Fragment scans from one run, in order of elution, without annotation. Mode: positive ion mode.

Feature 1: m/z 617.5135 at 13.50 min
{[318.1958, 47], [319.1764, 25], [320.2231, 91], [321.2369, 13], [322.0569, 12], [334.2146, 55], [335.2219, 17], [336.1853, 100], [337.2399, 32], [338.2518, 15], [382.1064, 16], [459.2093, 10], [599.4718, 11], [600.2553, 19]}

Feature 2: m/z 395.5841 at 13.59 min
{[241.1454, 11], [251.1521, 33], [253.2156, 12], [269.1912, 47], [271.1663, 11], [283.1899, 11], [293.2128, 35], [294.2006, 9], [307.2021, 18], [311.1900, 100], [312.2036, 27], [325.1881, 19], [377.2917, 93], [378.2890, 28]}

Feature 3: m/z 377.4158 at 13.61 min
{[157.0737, 72], [159.1058, 100], [171.0850, 96], [172.0929, 18], [185.0814, 18], [197.0931, 40], [199.0844, 17], [209.1151, 23], [223.1543, 20], [249.1249, 43], [251.1265, 63], [253.1499, 57], [293.1570, 60], [307.1604, 28]}

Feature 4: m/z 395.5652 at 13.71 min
{[241.1105, 10], [251.1559, 30], [253.1591, 14], [269.1696, 41], [270.2081, 10], [283.2280, 11], [293.1738, 37], [294.1991, 13], [307.1859, 19], [311.1716, 79], [312.1727, 16], [325.1654, 14], [377.2675, 100], [378.2372, 20]}

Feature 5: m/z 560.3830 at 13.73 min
{[285.2140, 12], [348.2139, 12], [381.2941, 24], [383.2808, 17], [391.2671, 29], [393.2564, 22], [401.2668, 37], [409.2720, 46], [410.2372, 16], [427.2498, 100], [428.2795, 30], [516.2635, 19], [542.2821, 98], [543.2482, 32]}

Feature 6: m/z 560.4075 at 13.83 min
{[267.1632, 10], [348.2598, 14], [381.2816, 21], [383.3044, 14], [391.2628, 29], [393.3236, 25], [401.2748, 32], [402.2151, 10], [409.2844, 41], [427.2399, 100], [428.3399, 23], [516.2694, 23], [542.2593, 78], [543.2571, 29]}

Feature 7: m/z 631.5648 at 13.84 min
{[220.1471, 6], [236.0893, 7], [318.2184, 22], [319.2328, 6], [334.2258, 100], [335.1887, 29], [336.2281, 13], [337.1828, 3], [460.3174, 4], [463.3315, 12], [464.3756, 5], [489.3221, 6], [611.3461, 4], [613.4496, 4]}

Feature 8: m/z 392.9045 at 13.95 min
{[113.0763, 7], [149.0144, 100], [150.0646, 13], [166.9778, 20], [168.0770, 2], [259.7896, 6], [260.7634, 10], [261.8095, 3], [278.2158, 4], [279.0435, 50], [279.9479, 7], [281.1932, 16], [291.1476, 2], [375.3610, 3]}

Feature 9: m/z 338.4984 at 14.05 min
{[109.1048, 8], [111.1452, 7], [125.1412, 6], [135.1144, 12], [149.1501, 15], [163.1447, 11], [177.1658, 10], [191.1573, 9], [219.1439, 6], [254.2189, 9], [303.2575, 99], [304.2792, 25], [321.2947, 100], [322.2776, 24]}

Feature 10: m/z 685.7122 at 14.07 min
{[253.1157, 4], [326.1948, 10], [410.1271, 100], [411.1177, 30], [436.1523, 21], [452.1620, 5], [473.2719, 6], [573.3969, 4], [612.4607, 12], [613.5536, 6], [617.4605, 7], [618.5223, 5], [666.3448, 9], [669.4781, 4]}

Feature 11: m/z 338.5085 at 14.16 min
{[109.1224, 9], [123.1470, 8], [135.1046, 11], [149.1434, 12], [163.1380, 15], [177.1386, 10], [219.2327, 8], [240.2659, 7], [254.1735, 7], [282.2838, 7], [303.3187, 100], [304.2769, 22], [321.2974, 96], [322.2883, 19]}

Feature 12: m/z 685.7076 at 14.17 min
{[326.1405, 28], [361.2271, 14], [410.1722, 100], [411.1401, 41], [429.1486, 14], [554.2418, 14], [648.3595, 16], [651.3389, 18], [652.2462, 20], [662.3610, 15], [665.2924, 35], [666.2933, 23], [668.2682, 51], [681.3665, 17]}

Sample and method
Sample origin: Fungi
Instrument: amaZon X
Preparation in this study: Crude extracts of fungal strains in pure culture analysed by UPLC-ESI-MS/MS on an amaZon X ion trap.
Material: crude extract of pure fungal culture
Setting: root endosphere isolate
Method: UPLC-ESI-MS/MS, amaZon X
Dataset: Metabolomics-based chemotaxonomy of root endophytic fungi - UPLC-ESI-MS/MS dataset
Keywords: Endophytes, Fungi
